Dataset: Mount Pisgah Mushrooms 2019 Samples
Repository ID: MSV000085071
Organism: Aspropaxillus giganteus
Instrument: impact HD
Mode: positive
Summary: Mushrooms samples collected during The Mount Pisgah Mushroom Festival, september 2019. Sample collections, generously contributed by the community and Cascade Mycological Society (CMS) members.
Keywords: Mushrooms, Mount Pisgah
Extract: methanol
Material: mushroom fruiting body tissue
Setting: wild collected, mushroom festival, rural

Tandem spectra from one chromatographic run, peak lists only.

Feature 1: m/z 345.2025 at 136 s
#1 72.0471 : 23
#2 86.0645 : 22
#3 124.0488 : 10
#4 127.0596 : 62
#5 132.0762 : 19
#6 141.0772 : 67
#7 142.0620 : 12
#8 152.0470 : 22
#9 168.1156 : 12
#10 169.0749 : 54
#11 186.1030 : 100
#12 187.0878 : 16
#13 201.1039 : 10
#14 343.1756 : 13

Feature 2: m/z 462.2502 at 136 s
#1 86.0653 : 10
#2 116.0431 : 9
#3 117.0269 : 45
#4 128.0442 : 26
#5 158.0941 : 13
#6 241.1383 : 12
#7 244.1015 : 28
#8 246.1168 : 10
#9 260.1346 : 12
#10 329.1712 : 31
#11 349.1618 : 68
#12 350.1658 : 11
#13 445.2220 : 13
#14 462.2502 : 100

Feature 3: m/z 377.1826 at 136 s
#1 70.0311 : 30
#2 84.0489 : 18
#3 86.0650 : 24
#4 99.0145 : 18
#5 110.0427 : 18
#6 120.0537 : 12
#7 129.0756 : 21
#8 144.0772 : 100
#9 155.0935 : 12
#10 156.0528 : 18
#11 169.0742 : 20
#12 185.0758 : 16
#13 203.0835 : 29
#14 260.1343 : 49

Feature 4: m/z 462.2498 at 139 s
#1 86.0648 : 11
#2 117.0269 : 37
#3 120.0527 : 9
#4 128.0447 : 32
#5 144.0770 : 11
#6 185.0768 : 12
#7 241.1384 : 10
#8 244.1016 : 32
#9 246.1172 : 11
#10 329.1710 : 34
#11 349.1617 : 69
#12 350.1658 : 11
#13 445.2237 : 16
#14 462.2508 : 100

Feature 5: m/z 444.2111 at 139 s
#1 86.0651 : 8
#2 117.0270 : 14
#3 127.0068 : 15
#4 144.0774 : 9
#5 158.0942 : 16
#6 260.1348 : 12
#7 291.1032 : 14
#8 309.1151 : 100
#9 310.1178 : 21
#10 341.1428 : 97
#11 342.1463 : 21
#12 367.1235 : 8
#13 368.1909 : 14
#14 400.2190 : 26

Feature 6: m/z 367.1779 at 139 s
#1 70.0311 : 10
#2 86.0649 : 13
#3 98.0668 : 10
#4 110.0426 : 9
#5 116.0427 : 7
#6 120.0536 : 9
#7 127.0072 : 6
#8 132.0533 : 6
#9 136.0497 : 7
#10 156.0783 : 6
#11 158.0942 : 100
#12 159.0985 : 10
#13 185.0778 : 11
#14 234.0970 : 5

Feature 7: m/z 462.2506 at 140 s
#1 86.0649 : 12
#2 117.0271 : 42
#3 128.0443 : 29
#4 144.0772 : 21
#5 158.0943 : 14
#6 185.0770 : 15
#7 186.0863 : 10
#8 244.1011 : 40
#9 246.1178 : 18
#10 329.1711 : 35
#11 349.1620 : 69
#12 350.1650 : 13
#13 445.2221 : 16
#14 462.2502 : 100

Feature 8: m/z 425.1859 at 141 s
#1 116.0426 : 25
#2 120.0536 : 28
#3 132.0546 : 23
#4 144.0772 : 12
#5 182.0700 : 13
#6 198.0716 : 19
#7 246.0973 : 20
#8 263.1243 : 18
#9 264.1084 : 100
#10 265.1119 : 22
#11 341.1395 : 68
#12 342.1437 : 16
#13 389.1621 : 57
#14 390.1660 : 14

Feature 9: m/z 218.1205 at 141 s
#1 84.0481 : 5
#2 98.0666 : 21
#3 102.0256 : 24
#4 107.0575 : 3
#5 116.0416 : 6
#6 120.0540 : 5
#7 121.0375 : 4
#8 127.0052 : 6
#9 130.0388 : 7
#10 130.0971 : 3
#11 156.0795 : 6
#12 158.0944 : 100
#13 159.0822 : 5
#14 159.0964 : 4

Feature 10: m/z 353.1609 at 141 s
#1 86.0650 : 4
#2 119.0223 : 4
#3 121.0377 : 7
#4 135.0423 : 20
#5 136.0381 : 10
#6 146.0350 : 4
#7 148.0518 : 60
#8 149.0547 : 5
#9 151.0519 : 5
#10 185.0788 : 4
#11 194.0612 : 10
#12 208.0780 : 100
#13 209.0812 : 10
#14 220.1016 : 5

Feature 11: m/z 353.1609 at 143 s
#1 70.0309 : 11
#2 84.0492 : 13
#3 86.0644 : 13
#4 110.0426 : 13
#5 120.0540 : 12
#6 128.0440 : 15
#7 129.0761 : 13
#8 135.0419 : 24
#9 136.0492 : 21
#10 148.0514 : 76
#11 185.0758 : 14
#12 194.0610 : 19
#13 208.0780 : 100
#14 209.0806 : 16

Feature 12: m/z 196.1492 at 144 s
#1 70.0308 : 12
#2 84.0489 : 6
#3 95.0307 : 3
#4 103.0239 : 3
#5 108.0396 : 4
#6 120.0541 : 4
#7 122.0570 : 6
#8 151.0998 : 5
#9 152.1175 : 3
#10 154.1356 : 22
#11 171.0680 : 4
#12 179.1326 : 19
#13 180.1363 : 2
#14 196.1498 : 100

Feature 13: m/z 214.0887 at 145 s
#1 71.0152 : 2
#2 84.0489 : 3
#3 116.0429 : 10
#4 126.0654 : 3
#5 141.0532 : 3
#6 144.0407 : 100
#7 145.0449 : 4
#8 154.0629 : 3
#9 156.0776 : 3
#10 214.0885 : 18

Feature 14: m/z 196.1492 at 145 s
#1 70.0313 : 9
#2 77.0060 : 2
#3 79.0208 : 2
#4 81.0380 : 3
#5 84.0488 : 7
#6 96.0521 : 2
#7 103.0248 : 3
#8 122.0569 : 2
#9 140.1184 : 2
#10 152.1198 : 3
#11 154.1351 : 31
#12 171.0690 : 3
#13 179.1319 : 6
#14 196.1496 : 100

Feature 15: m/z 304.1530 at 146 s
#1 86.0652 : 11
#2 98.0659 : 9
#3 127.0058 : 7
#4 130.0390 : 18
#5 132.0549 : 45
#6 142.0396 : 11
#7 144.0561 : 34
#8 144.0770 : 30
#9 146.0353 : 9
#10 159.0682 : 100
#11 160.0709 : 10
#12 170.0378 : 24
#13 188.0497 : 22
#14 288.1453 : 11

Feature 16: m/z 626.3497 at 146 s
#1 141.0773 : 20
#2 169.0748 : 80
#3 203.0835 : 83
#4 240.1176 : 100
#5 241.1212 : 13
#6 274.1260 : 23
#7 282.1680 : 15
#8 311.1593 : 40
#9 353.2080 : 21
#10 396.2523 : 15
#11 424.2490 : 37
#12 425.2513 : 11
#13 442.2236 : 46
#14 623.0311 : 23

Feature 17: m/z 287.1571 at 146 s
#1 116.0428 : 24
#2 128.0527 : 22
#3 129.0753 : 18
#4 156.0530 : 21
#5 158.0947 : 24
#6 174.0655 : 100
#7 175.0971 : 18
#8 181.1118 : 45
#9 182.0965 : 31
#10 202.0511 : 22
#11 227.1221 : 36
#12 228.1062 : 30
#13 272.0972 : 35
#14 287.1580 : 91

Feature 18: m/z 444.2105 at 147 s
#1 86.0649 : 9
#2 110.0423 : 5
#3 127.0065 : 12
#4 284.1101 : 7
#5 291.1037 : 10
#6 309.1150 : 68
#7 310.1177 : 13
#8 323.1304 : 6
#9 341.1427 : 100
#10 342.1455 : 20
#11 343.1424 : 5
#12 368.1914 : 8
#13 400.2193 : 28
#14 401.2215 : 7

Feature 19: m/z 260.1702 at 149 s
#1 70.0314 : 2
#2 84.9967 : 100
#3 86.0002 : 3
#4 103.0250 : 8
#5 107.0206 : 2
#6 112.0108 : 5
#7 116.0426 : 4
#8 120.0536 : 19
#9 130.0392 : 2
#10 132.0555 : 3
#11 144.0775 : 10
#12 188.0351 : 3
#13 201.0931 : 16
#14 260.1698 : 14

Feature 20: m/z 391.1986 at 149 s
#1 84.0488 : 35
#2 86.0650 : 67
#3 120.0530 : 52
#4 129.0760 : 29
#5 130.0601 : 93
#6 136.0510 : 29
#7 144.0192 : 37
#8 144.0768 : 87
#9 164.0849 : 39
#10 185.0774 : 36
#11 212.1091 : 32
#12 230.1216 : 50
#13 232.1006 : 100
#14 246.1171 : 45

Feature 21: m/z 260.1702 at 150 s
#1 84.9967 : 100
#2 85.9999 : 3
#3 103.0248 : 6
#4 107.0202 : 3
#5 112.0112 : 4
#6 120.0536 : 7
#7 130.0394 : 3
#8 132.0548 : 2
#9 144.0770 : 9
#10 188.0355 : 3
#11 201.0925 : 14
#12 258.1535 : 2
#13 260.1699 : 14

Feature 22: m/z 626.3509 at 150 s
#1 141.0774 : 17
#2 169.0749 : 76
#3 203.0833 : 77
#4 240.1177 : 100
#5 241.1210 : 14
#6 274.1255 : 24
#7 282.1676 : 14
#8 311.1594 : 39
#9 353.2087 : 19
#10 396.2525 : 15
#11 424.2485 : 41
#12 425.2515 : 10
#13 442.2233 : 44
#14 443.2267 : 11

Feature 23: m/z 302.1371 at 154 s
#1 70.0314 : 6
#2 98.0663 : 12
#3 114.0266 : 9
#4 116.0424 : 8
#5 130.0385 : 14
#6 132.0549 : 36
#7 142.0405 : 7
#8 144.0565 : 10
#9 144.0773 : 50
#10 158.0945 : 4
#11 159.0685 : 100
#12 160.0717 : 10
#13 170.0375 : 20
#14 285.1096 : 5

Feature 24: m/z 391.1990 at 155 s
#1 84.0492 : 26
#2 84.9960 : 14
#3 86.0648 : 13
#4 117.0268 : 100
#5 120.0533 : 12
#6 129.0765 : 12
#7 130.0598 : 98
#8 158.0943 : 19
#9 185.0764 : 10
#10 214.0887 : 11
#11 218.0994 : 11
#12 229.1369 : 12
#13 232.1008 : 62
#14 246.1175 : 33

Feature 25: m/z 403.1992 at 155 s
#1 84.9969 : 9
#2 86.0645 : 6
#3 98.0663 : 5
#4 99.0141 : 5
#5 117.0269 : 100
#6 118.0306 : 7
#7 128.0441 : 8
#8 144.0775 : 11
#9 158.0941 : 23
#10 185.1440 : 3
#11 242.1224 : 4
#12 260.1339 : 56
#13 261.1372 : 8
#14 403.1957 : 4

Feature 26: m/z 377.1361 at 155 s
#1 84.9969 : 6
#2 99.0142 : 6
#3 117.0268 : 34
#4 120.0527 : 5
#5 144.0770 : 6
#6 172.0649 : 15
#7 198.0476 : 5
#8 200.0653 : 7
#9 216.0583 : 10
#10 218.0847 : 9
#11 243.0714 : 100
#12 244.0738 : 12
#13 359.1254 : 5
#14 377.1366 : 33

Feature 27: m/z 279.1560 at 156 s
#1 69.0356 : 7
#2 84.0494 : 8
#3 86.0649 : 100
#4 103.0246 : 6
#5 110.0422 : 8
#6 120.0536 : 85
#7 121.0560 : 8
#8 158.0598 : 5
#9 165.0784 : 6
#10 166.0637 : 14
#11 259.1273 : 8
#12 262.1292 : 11
#13 277.1417 : 12
#14 279.1570 : 18

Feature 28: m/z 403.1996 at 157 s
#1 84.9967 : 9
#2 86.0650 : 6
#3 98.0665 : 5
#4 99.0143 : 6
#5 116.0433 : 4
#6 117.0269 : 100
#7 118.0304 : 6
#8 128.0444 : 8
#9 144.0771 : 11
#10 158.0942 : 33
#11 242.1218 : 4
#12 260.1340 : 48
#13 261.1375 : 7
#14 403.1975 : 4

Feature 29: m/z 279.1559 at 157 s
#1 69.0357 : 9
#2 70.0311 : 5
#3 86.0648 : 100
#4 99.0379 : 9
#5 110.0432 : 6
#6 120.0533 : 64
#7 121.0569 : 7
#8 145.0518 : 6
#9 162.0693 : 5
#10 166.0639 : 12
#11 202.1029 : 10
#12 259.1278 : 7
#13 277.1408 : 7
#14 279.1586 : 5

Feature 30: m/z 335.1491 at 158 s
#1 105.0406 : 6
#2 116.0431 : 3
#3 117.0291 : 3
#4 119.0455 : 3
#5 120.0532 : 4
#6 128.0443 : 3
#7 130.0387 : 4
#8 132.0547 : 72
#9 133.0578 : 7
#10 135.0552 : 5
#11 144.0767 : 3
#12 185.0765 : 3
#13 192.0816 : 100
#14 193.0847 : 10

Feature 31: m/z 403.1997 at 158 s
#1 84.9965 : 9
#2 86.0648 : 9
#3 98.0664 : 8
#4 99.0143 : 7
#5 116.0427 : 7
#6 117.0269 : 100
#7 128.0443 : 12
#8 144.0773 : 32
#9 158.0946 : 20
#10 171.1264 : 6
#11 242.1217 : 7
#12 260.1340 : 76
#13 261.1368 : 12
#14 403.1954 : 8

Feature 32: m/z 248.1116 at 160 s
#1 91.0231 : 6
#2 98.0300 : 8
#3 99.0379 : 100
#4 103.0249 : 9
#5 118.0380 : 6
#6 120.0534 : 34
#7 137.0820 : 8
#8 156.0575 : 13
#9 167.0632 : 6
#10 174.0704 : 6
#11 184.0909 : 11
#12 185.0748 : 6
#13 202.1028 : 53
#14 203.1065 : 7

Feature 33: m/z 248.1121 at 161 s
#1 83.0163 : 7
#2 91.0242 : 8
#3 98.0303 : 10
#4 99.0380 : 100
#5 103.0247 : 10
#6 120.0535 : 32
#7 132.0549 : 6
#8 137.0821 : 31
#9 156.0565 : 12
#10 174.0693 : 8
#11 184.0923 : 8
#12 185.0772 : 7
#13 202.1038 : 45
#14 203.1073 : 6

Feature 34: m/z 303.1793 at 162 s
#1 84.0488 : 21
#2 86.0649 : 97
#3 110.0425 : 11
#4 132.0765 : 20
#5 142.0978 : 13
#6 143.0930 : 63
#7 144.0773 : 100
#8 189.1026 : 12
#9 219.0752 : 9
#10 237.0855 : 36
#11 255.0982 : 12
#12 265.0832 : 9
#13 283.0940 : 14
#14 301.1426 : 17

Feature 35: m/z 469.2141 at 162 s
#1 86.0644 : 37
#2 99.0140 : 37
#3 117.0269 : 85
#4 127.0601 : 55
#5 144.0778 : 71
#6 155.0582 : 100
#7 158.0940 : 38
#8 173.0702 : 26
#9 178.0640 : 28
#10 185.0770 : 29
#11 186.0855 : 27
#12 201.1042 : 34
#13 260.1342 : 97
#14 367.1590 : 31

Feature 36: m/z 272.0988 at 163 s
#1 84.9967 : 40
#2 100.0461 : 17
#3 105.0410 : 16
#4 114.0275 : 18
#5 123.0645 : 16
#6 128.0444 : 69
#7 130.0400 : 23
#8 172.0903 : 40
#9 183.0344 : 64
#10 201.0468 : 82
#11 202.0512 : 62
#12 211.1043 : 15
#13 253.0825 : 100
#14 272.0984 : 27

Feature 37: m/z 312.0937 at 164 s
#1 86.0647 : 11
#2 120.0540 : 7
#3 136.0497 : 5
#4 144.0560 : 6
#5 179.0973 : 7
#6 183.0350 : 65
#7 185.0794 : 5
#8 201.0470 : 100
#9 202.0504 : 5
#10 211.0316 : 10
#11 229.0439 : 53
#12 262.1296 : 8
#13 265.1407 : 10
#14 281.1729 : 9

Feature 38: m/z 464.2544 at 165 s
#1 86.0650 : 33
#2 120.0536 : 39
#3 158.0940 : 22
#4 185.0762 : 24
#5 192.0824 : 34
#6 221.1112 : 50
#7 230.1216 : 59
#8 261.1093 : 24
#9 267.1196 : 100
#10 297.1317 : 29
#11 364.1595 : 33
#12 380.2093 : 54
#13 392.2100 : 31
#14 410.2208 : 27

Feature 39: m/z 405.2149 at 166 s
#1 84.9967 : 11
#2 86.0647 : 8
#3 98.0662 : 11
#4 99.0143 : 6
#5 117.0268 : 100
#6 118.0306 : 6
#7 144.0773 : 43
#8 145.0801 : 4
#9 228.1057 : 9
#10 243.1533 : 4
#11 246.1174 : 39
#12 247.1202 : 6
#13 260.1337 : 42
#14 261.1368 : 6

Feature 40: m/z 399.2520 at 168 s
#1 70.0313 : 16
#2 86.0651 : 10
#3 127.0063 : 6
#4 127.0601 : 91
#5 128.0628 : 7
#6 144.0771 : 29
#7 155.0580 : 100
#8 156.0605 : 8
#9 183.1276 : 14
#10 223.1090 : 7
#11 229.1372 : 9
#12 240.1541 : 7
#13 297.1487 : 10
#14 358.1757 : 7

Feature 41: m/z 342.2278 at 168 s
#1 70.0312 : 25
#2 84.0488 : 2
#3 86.0647 : 19
#4 98.0304 : 3
#5 120.0529 : 2
#6 132.0764 : 3
#7 168.1163 : 16
#8 169.1166 : 2
#9 183.1282 : 10
#10 185.0769 : 3
#11 185.1431 : 7
#12 211.1246 : 5
#13 229.1374 : 100
#14 230.1405 : 10

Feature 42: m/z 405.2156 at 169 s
#1 84.9967 : 5
#2 86.0648 : 6
#3 98.0664 : 16
#4 99.0145 : 6
#5 103.0091 : 4
#6 117.0271 : 22
#7 130.0601 : 3
#8 144.0773 : 100
#9 145.0810 : 9
#10 228.1053 : 9
#11 246.1174 : 52
#12 247.1213 : 7
#13 260.1342 : 23
#14 261.1383 : 3

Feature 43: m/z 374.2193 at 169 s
#1 84.0490 : 17
#2 86.0650 : 64
#3 102.0255 : 18
#4 120.0532 : 14
#5 130.0608 : 15
#6 132.0758 : 30
#7 144.0773 : 100
#8 158.0622 : 14
#9 158.0945 : 16
#10 197.1089 : 37
#11 214.0890 : 27
#12 215.1206 : 41
#13 231.0957 : 34
#14 243.1177 : 40

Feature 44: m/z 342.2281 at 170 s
#1 70.0312 : 20
#2 72.0467 : 21
#3 86.0648 : 100
#4 127.0047 : 5
#5 132.0753 : 9
#6 168.1159 : 18
#7 183.0914 : 5
#8 183.1281 : 17
#9 185.0769 : 5
#10 185.1439 : 59
#11 211.1250 : 5
#12 213.1402 : 7
#13 229.1373 : 61
#14 231.1524 : 13

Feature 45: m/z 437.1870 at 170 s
#1 98.0663 : 17
#2 117.0270 : 80
#3 128.0436 : 15
#4 132.0549 : 21
#5 133.0239 : 43
#6 144.0773 : 100
#7 158.0946 : 26
#8 178.0653 : 22
#9 185.0778 : 21
#10 246.1175 : 86
#11 260.1335 : 14
#12 276.1303 : 35
#13 294.1207 : 43
#14 435.2111 : 13

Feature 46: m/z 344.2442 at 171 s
#1 70.0310 : 10
#2 72.0473 : 23
#3 86.0649 : 100
#4 132.0764 : 8
#5 168.1161 : 50
#6 169.1198 : 8
#7 179.0611 : 8
#8 183.0913 : 9
#9 183.1289 : 9
#10 185.0768 : 7
#11 185.1441 : 53
#12 213.1408 : 8
#13 229.1370 : 12
#14 231.1538 : 13

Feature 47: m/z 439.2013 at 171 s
#1 86.0648 : 12
#2 98.0660 : 14
#3 117.0270 : 11
#4 120.0529 : 13
#5 128.0445 : 10
#6 132.0548 : 27
#7 144.0773 : 100
#8 158.0943 : 27
#9 168.1160 : 12
#10 178.0648 : 34
#11 216.0688 : 11
#12 246.1174 : 79
#13 247.1214 : 13
#14 294.1200 : 29

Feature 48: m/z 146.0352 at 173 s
#1 65.0043 : 4
#2 89.0074 : 2
#3 90.0154 : 5
#4 91.0233 : 100
#5 92.0266 : 8
#6 117.0296 : 62
#7 118.0372 : 74
#8 119.0409 : 6

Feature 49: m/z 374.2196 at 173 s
#1 86.0646 : 48
#2 98.0302 : 31
#3 120.0538 : 62
#4 127.0056 : 50
#5 144.0775 : 72
#6 158.0944 : 100
#7 166.0636 : 28
#8 185.0767 : 43
#9 209.0915 : 70
#10 212.0729 : 44
#11 216.1052 : 37
#12 237.0891 : 37
#13 269.1184 : 37
#14 355.1403 : 52

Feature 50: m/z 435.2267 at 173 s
#1 86.0647 : 28
#2 98.0665 : 15
#3 120.0536 : 19
#4 133.0237 : 100
#5 143.0927 : 29
#6 144.0772 : 42
#7 158.0943 : 84
#8 159.0969 : 18
#9 168.1164 : 12
#10 185.0771 : 17
#11 192.0813 : 23
#12 258.1185 : 21
#13 276.1300 : 78
#14 277.1350 : 13

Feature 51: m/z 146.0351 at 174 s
#1 65.0041 : 3
#2 89.0075 : 5
#3 90.0153 : 7
#4 91.0233 : 100
#5 92.0267 : 8
#6 117.0297 : 69
#7 118.0372 : 79
#8 119.0404 : 6
#9 146.0350 : 3

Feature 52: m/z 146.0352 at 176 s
#1 65.0031 : 2
#2 89.0067 : 3
#3 90.0152 : 6
#4 91.0234 : 100
#5 92.0265 : 7
#6 117.0297 : 64
#7 118.0374 : 74
#8 119.0412 : 7

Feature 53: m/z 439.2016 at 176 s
#1 84.0489 : 27
#2 86.0647 : 25
#3 99.0138 : 26
#4 116.0427 : 24
#5 117.0270 : 53
#6 120.0538 : 29
#7 130.0604 : 99
#8 148.0509 : 27
#9 158.0943 : 58
#10 168.1160 : 65
#11 185.1446 : 22
#12 208.0783 : 72
#13 229.1379 : 41
#14 246.1181 : 100

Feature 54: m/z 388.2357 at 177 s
#1 86.0645 : 42
#2 110.0423 : 31
#3 116.0426 : 41
#4 127.0056 : 27
#5 143.0934 : 91
#6 144.0771 : 73
#7 146.0936 : 92
#8 158.0943 : 100
#9 171.0908 : 51
#10 185.0772 : 58
#11 217.1366 : 27
#12 231.0959 : 32
#13 343.1537 : 24
#14 386.1911 : 23

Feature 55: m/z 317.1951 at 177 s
#1 96.0140 : 5
#2 98.0664 : 18
#3 102.0253 : 5
#4 144.0777 : 11
#5 158.0943 : 100
#6 159.0978 : 7
#7 185.0779 : 9
#8 209.1098 : 7
#9 251.0652 : 5
#10 254.1603 : 8
#11 255.1633 : 20
#12 269.0791 : 5
#13 270.1913 : 5
#14 315.1878 : 17

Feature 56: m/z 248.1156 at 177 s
#1 70.0310 : 25
#2 88.9746 : 9
#3 103.0242 : 4
#4 109.0728 : 13
#5 121.9995 : 5
#6 127.0855 : 6
#7 145.0512 : 8
#8 155.0627 : 10
#9 159.0606 : 100
#10 160.0641 : 9
#11 172.0903 : 7
#12 214.1158 : 42
#13 215.1188 : 7
#14 246.1435 : 26

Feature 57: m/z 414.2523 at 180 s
#1 70.0314 : 4
#2 98.0664 : 4
#3 102.0256 : 3
#4 116.0428 : 3
#5 120.0532 : 2
#6 158.0944 : 100
#7 159.0976 : 10
#8 229.1373 : 33
#9 230.1404 : 5
#10 293.9738 : 4
#11 308.9979 : 8
#12 310.9943 : 3

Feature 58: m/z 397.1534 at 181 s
#1 99.0143 : 36
#2 127.0056 : 35
#3 130.0388 : 17
#4 132.0554 : 13
#5 136.0367 : 38
#6 144.0202 : 25
#7 192.0826 : 42
#8 216.0708 : 14
#9 237.1069 : 46
#10 265.1040 : 16
#11 277.0410 : 17
#12 292.1352 : 100
#13 293.1390 : 15
#14 364.1302 : 39

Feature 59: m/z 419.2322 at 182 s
#1 84.9966 : 10
#2 86.0648 : 6
#3 98.0669 : 8
#4 99.0141 : 9
#5 117.0272 : 100
#6 118.0311 : 6
#7 144.0774 : 32
#8 158.0943 : 6
#9 186.0886 : 4
#10 192.0819 : 6
#11 242.1228 : 6
#12 257.1726 : 4
#13 260.1344 : 63
#14 261.1367 : 10

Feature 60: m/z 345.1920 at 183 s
#1 82.0334 : 2
#2 128.0444 : 12
#3 132.0396 : 2
#4 140.0818 : 7
#5 154.0998 : 2
#6 158.0948 : 7
#7 168.0799 : 5
#8 186.0922 : 100
#9 187.0953 : 9
#10 200.1091 : 18
#11 201.1120 : 2

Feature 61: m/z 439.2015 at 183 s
#1 84.9972 : 12
#2 86.0646 : 18
#3 99.0145 : 14
#4 117.0272 : 100
#5 120.0536 : 28
#6 132.0549 : 39
#7 144.0778 : 12
#8 169.1115 : 12
#9 178.0652 : 40
#10 185.1447 : 29
#11 213.1413 : 14
#12 282.1187 : 22
#13 294.1207 : 40
#14 328.1265 : 20

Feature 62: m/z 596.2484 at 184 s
#1 130.0238 : 26
#2 159.0609 : 84
#3 164.0484 : 14
#4 179.0274 : 23
#5 202.1069 : 15
#6 208.0420 : 100
#7 226.0545 : 16
#8 238.0545 : 71
#9 245.0437 : 15
#10 256.0659 : 33
#11 274.0785 : 26
#12 287.1292 : 40
#13 305.1402 : 20
#14 512.2031 : 34

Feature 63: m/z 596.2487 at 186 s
#1 86.0645 : 35
#2 110.0435 : 30
#3 120.0538 : 34
#4 144.0775 : 31
#5 158.0941 : 49
#6 159.0619 : 75
#7 169.1126 : 29
#8 185.0764 : 40
#9 197.1082 : 38
#10 208.0420 : 100
#11 229.1372 : 29
#12 238.0553 : 47
#13 246.1180 : 38
#14 594.3177 : 49

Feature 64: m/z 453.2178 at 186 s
#1 84.9967 : 9
#2 86.0647 : 6
#3 98.0668 : 10
#4 99.0143 : 11
#5 117.0270 : 100
#6 118.0306 : 8
#7 120.0534 : 4
#8 132.0547 : 4
#9 144.0775 : 35
#10 178.0654 : 4
#11 242.1227 : 6
#12 260.1341 : 69
#13 261.1379 : 11
#14 453.2173 : 4

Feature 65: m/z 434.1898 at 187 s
#1 75.9883 : 9
#2 86.0649 : 5
#3 127.0853 : 18
#4 144.0775 : 13
#5 159.0609 : 100
#6 160.0642 : 11
#7 161.9994 : 25
#8 176.0529 : 6
#9 179.0271 : 22
#10 185.0777 : 6
#11 202.1069 : 14
#12 233.0419 : 8
#13 287.1293 : 22
#14 359.1537 : 8

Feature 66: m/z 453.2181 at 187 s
#1 84.9971 : 10
#2 86.0648 : 16
#3 98.0665 : 18
#4 99.0144 : 24
#5 117.0271 : 72
#6 120.0536 : 10
#7 132.0546 : 10
#8 144.0773 : 83
#9 229.1378 : 18
#10 234.0964 : 11
#11 242.1219 : 11
#12 260.1343 : 100
#13 261.1381 : 18
#14 453.2186 : 11

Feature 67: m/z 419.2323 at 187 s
#1 86.0650 : 10
#2 98.0662 : 10
#3 116.0428 : 6
#4 117.0272 : 8
#5 120.0536 : 7
#6 144.0775 : 44
#7 158.0946 : 100
#8 159.0968 : 18
#9 192.0824 : 10
#10 200.1087 : 37
#11 201.1113 : 11
#12 260.1342 : 19
#13 398.2830 : 9
#14 403.1465 : 6

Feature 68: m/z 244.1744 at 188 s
#1 70.0318 : 4
#2 95.0547 : 3
#3 124.0851 : 2
#4 138.0668 : 3
#5 142.0614 : 2
#6 142.0980 : 5
#7 154.1353 : 3
#8 156.1152 : 3
#9 170.0744 : 3
#10 182.1331 : 100
#11 183.1367 : 14
#12 198.1663 : 19
#13 224.1488 : 3
#14 242.1587 : 31

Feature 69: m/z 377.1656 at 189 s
#1 86.0651 : 3
#2 121.9999 : 3
#3 125.9981 : 23
#4 127.0053 : 10
#5 127.0851 : 3
#6 157.0443 : 3
#7 159.0608 : 15
#8 170.0533 : 5
#9 185.0774 : 100
#10 186.0820 : 15
#11 187.0734 : 5
#12 216.1399 : 3
#13 360.1722 : 3
#14 375.1844 : 3

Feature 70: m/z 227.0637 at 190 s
#1 140.0242 : 16
#2 167.0380 : 100
#3 168.0414 : 10
#4 185.0501 : 52
#5 186.0534 : 5
#6 195.0356 : 2
#7 213.0471 : 3
#8 227.0641 : 2

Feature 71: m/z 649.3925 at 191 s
#1 86.0648 : 35
#2 129.0761 : 100
#3 183.1287 : 37
#4 185.0773 : 55
#5 229.1374 : 78
#6 258.1298 : 40
#7 260.1341 : 53
#8 286.1635 : 74
#9 353.2074 : 38
#10 371.2187 : 60
#11 484.3043 : 38
#12 646.3536 : 52
#13 647.3489 : 38
#14 649.3948 : 40

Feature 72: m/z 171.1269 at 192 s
#1 72.0107 : 100
#2 81.0377 : 2
#3 83.0536 : 22
#4 84.0584 : 3
#5 89.0398 : 20
#6 115.0263 : 2
#7 128.0343 : 3
#8 171.1271 : 20

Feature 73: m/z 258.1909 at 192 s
#1 86.0651 : 21
#2 88.0068 : 23
#3 98.0665 : 100
#4 99.0702 : 20
#5 104.0782 : 22
#6 116.0790 : 71
#7 124.0131 : 17
#8 124.9734 : 33
#9 127.0061 : 27
#10 144.0768 : 56
#11 168.0410 : 15
#12 184.0511 : 30
#13 212.1820 : 15
#14 256.1711 : 16

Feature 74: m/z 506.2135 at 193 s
#1 114.0273 : 11
#2 127.0856 : 15
#3 142.0250 : 32
#4 144.0772 : 15
#5 158.0941 : 9
#6 159.0608 : 100
#7 160.0641 : 12
#8 161.9990 : 21
#9 179.0276 : 22
#10 185.0767 : 10
#11 201.0686 : 9
#12 202.1067 : 20
#13 287.1293 : 27
#14 464.3436 : 11

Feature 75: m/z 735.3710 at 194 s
#1 86.0649 : 13
#2 120.0535 : 27
#3 183.0923 : 12
#4 200.1201 : 100
#5 201.1216 : 13
#6 228.1173 : 61
#7 246.1264 : 21
#8 263.0892 : 14
#9 375.1948 : 19
#10 377.1384 : 14
#11 378.1220 : 26
#12 508.2392 : 16
#13 733.3882 : 11
#14 735.3754 : 16

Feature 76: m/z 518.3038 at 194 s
#1 86.0647 : 8
#2 99.0144 : 10
#3 117.0269 : 25
#4 120.0539 : 7
#5 144.0773 : 100
#6 145.0808 : 10
#7 158.0941 : 17
#8 185.0770 : 10
#9 186.0853 : 7
#10 246.1172 : 22
#11 257.1707 : 14
#12 260.1342 : 86
#13 261.1384 : 11
#14 359.2091 : 12

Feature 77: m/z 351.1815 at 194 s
#1 120.0532 : 4
#2 127.0061 : 7
#3 132.0546 : 7
#4 151.0082 : 44
#5 185.0775 : 6
#6 186.0856 : 4
#7 192.0815 : 9
#8 193.0235 : 5
#9 249.0901 : 100
#10 250.0927 : 17
#11 308.1670 : 16
#12 309.1696 : 5
#13 332.2115 : 23
#14 333.2137 : 6

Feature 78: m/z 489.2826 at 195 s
#1 70.0310 : 14
#2 86.0648 : 21
#3 120.0537 : 37
#4 144.0772 : 27
#5 158.0943 : 37
#6 168.1159 : 14
#7 183.0951 : 16
#8 185.0768 : 21
#9 192.0824 : 18
#10 229.1372 : 100
#11 231.0961 : 15
#12 233.1462 : 15
#13 265.1427 : 19
#14 283.1550 : 30

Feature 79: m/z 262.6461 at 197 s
#1 81.0378 : 10
#2 107.0568 : 5
#3 109.0726 : 16
#4 119.0582 : 6
#5 124.9905 : 12
#6 127.0060 : 100
#7 128.0097 : 8
#8 145.0515 : 12
#9 185.0776 : 12
#10 186.0854 : 53
#11 187.0888 : 5
#12 192.0456 : 10
#13 230.0789 : 20
#14 249.1270 : 21

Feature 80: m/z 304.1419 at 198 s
#1 84.9966 : 100
#2 101.0088 : 13
#3 115.0266 : 21
#4 119.0224 : 29
#5 127.0068 : 13
#6 144.0770 : 30
#7 156.0554 : 14
#8 171.0663 : 15
#9 185.0785 : 12
#10 198.0712 : 33
#11 200.1246 : 12
#12 226.0694 : 16
#13 302.1982 : 97
#14 304.1393 : 18

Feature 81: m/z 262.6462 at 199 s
#1 81.0377 : 4
#2 107.0564 : 4
#3 120.0539 : 5
#4 127.0060 : 100
#5 128.0086 : 7
#6 129.0022 : 4
#7 143.0032 : 4
#8 156.0778 : 4
#9 170.9993 : 3
#10 185.0776 : 10
#11 186.0852 : 59
#12 187.0885 : 5
#13 216.1064 : 3
#14 230.0787 : 22

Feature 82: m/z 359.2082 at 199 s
#1 86.0645 : 3
#2 104.0415 : 3
#3 114.0278 : 2
#4 127.0056 : 2
#5 132.0399 : 11
#6 142.0618 : 5
#7 144.0549 : 6
#8 154.0988 : 4
#9 157.0368 : 2
#10 171.0542 : 5
#11 182.0965 : 3
#12 200.1089 : 100
#13 201.1121 : 11

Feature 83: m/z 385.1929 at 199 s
#1 127.0058 : 66
#2 184.0695 : 28
#3 185.0775 : 100
#4 186.0849 : 78
#5 210.1298 : 69
#6 211.1327 : 30
#7 226.0476 : 29
#8 226.0904 : 26
#9 230.0791 : 70
#10 310.1041 : 35
#11 326.0985 : 28
#12 371.1738 : 26
#13 383.2535 : 45
#14 385.1952 : 62

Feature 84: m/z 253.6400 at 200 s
#1 79.0215 : 8
#2 93.0393 : 13
#3 105.0414 : 8
#4 119.0577 : 9
#5 125.9979 : 8
#6 127.0059 : 100
#7 128.0100 : 7
#8 133.0757 : 9
#9 167.0392 : 8
#10 185.0499 : 10
#11 185.0783 : 16
#12 186.0852 : 43
#13 230.0800 : 13
#14 237.0857 : 30

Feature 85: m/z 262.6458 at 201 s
#1 91.0234 : 4
#2 93.0391 : 4
#3 95.0553 : 4
#4 105.0412 : 4
#5 120.0546 : 4
#6 127.0058 : 100
#7 128.0089 : 6
#8 129.0021 : 4
#9 133.0755 : 4
#10 171.0005 : 4
#11 185.0773 : 9
#12 186.0850 : 56
#13 187.0869 : 6
#14 230.0784 : 20

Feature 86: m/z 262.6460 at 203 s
#1 91.0232 : 4
#2 93.0390 : 4
#3 95.0551 : 4
#4 99.9920 : 3
#5 109.0730 : 3
#6 127.0059 : 100
#7 128.0091 : 6
#8 129.0023 : 4
#9 143.0024 : 3
#10 171.0008 : 4
#11 185.0776 : 5
#12 186.0852 : 54
#13 187.0882 : 5
#14 230.0788 : 19

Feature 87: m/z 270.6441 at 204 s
#1 93.0395 : 5
#2 95.0552 : 4
#3 107.0564 : 4
#4 127.0060 : 100
#5 128.0087 : 8
#6 133.0756 : 4
#7 151.0877 : 10
#8 152.9881 : 4
#9 161.1098 : 5
#10 171.0005 : 12
#11 185.0775 : 9
#12 186.0854 : 63
#13 187.0881 : 7
#14 230.0786 : 28

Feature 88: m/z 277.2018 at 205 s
#1 81.0371 : 6
#2 91.0232 : 7
#3 93.0394 : 8
#4 99.9918 : 5
#5 107.0562 : 5
#6 123.0175 : 8
#7 125.9980 : 18
#8 127.0061 : 100
#9 128.0065 : 6
#10 170.0528 : 6
#11 185.0777 : 28
#12 186.0850 : 45
#13 187.0893 : 6
#14 230.0770 : 5

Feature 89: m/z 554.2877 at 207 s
#1 127.0060 : 42
#2 185.0771 : 53
#3 186.0849 : 22
#4 433.2101 : 17
#5 435.2260 : 15
#6 451.2222 : 100
#7 452.2242 : 30
#8 453.2354 : 27
#9 510.2970 : 94
#10 511.3004 : 24
#11 512.3117 : 51
#12 512.3460 : 50
#13 513.3149 : 14
#14 554.2916 : 15

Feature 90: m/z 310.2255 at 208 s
#1 80.0167 : 7
#2 114.0997 : 14
#3 140.0825 : 9
#4 158.0944 : 13
#5 192.1189 : 10
#6 194.1338 : 6
#7 210.1297 : 3
#8 254.1961 : 6
#9 264.1831 : 4
#10 264.2167 : 11
#11 274.2039 : 4
#12 292.2144 : 100
#13 293.2174 : 17
#14 310.2256 : 52

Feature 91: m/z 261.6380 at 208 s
#1 93.0389 : 11
#2 95.0303 : 26
#3 95.0551 : 21
#4 119.0588 : 15
#5 127.0062 : 100
#6 139.0250 : 38
#7 154.1092 : 16
#8 170.9997 : 11
#9 185.0772 : 19
#10 186.0845 : 50
#11 198.1039 : 59
#12 223.1153 : 14
#13 230.0786 : 23
#14 249.1807 : 36
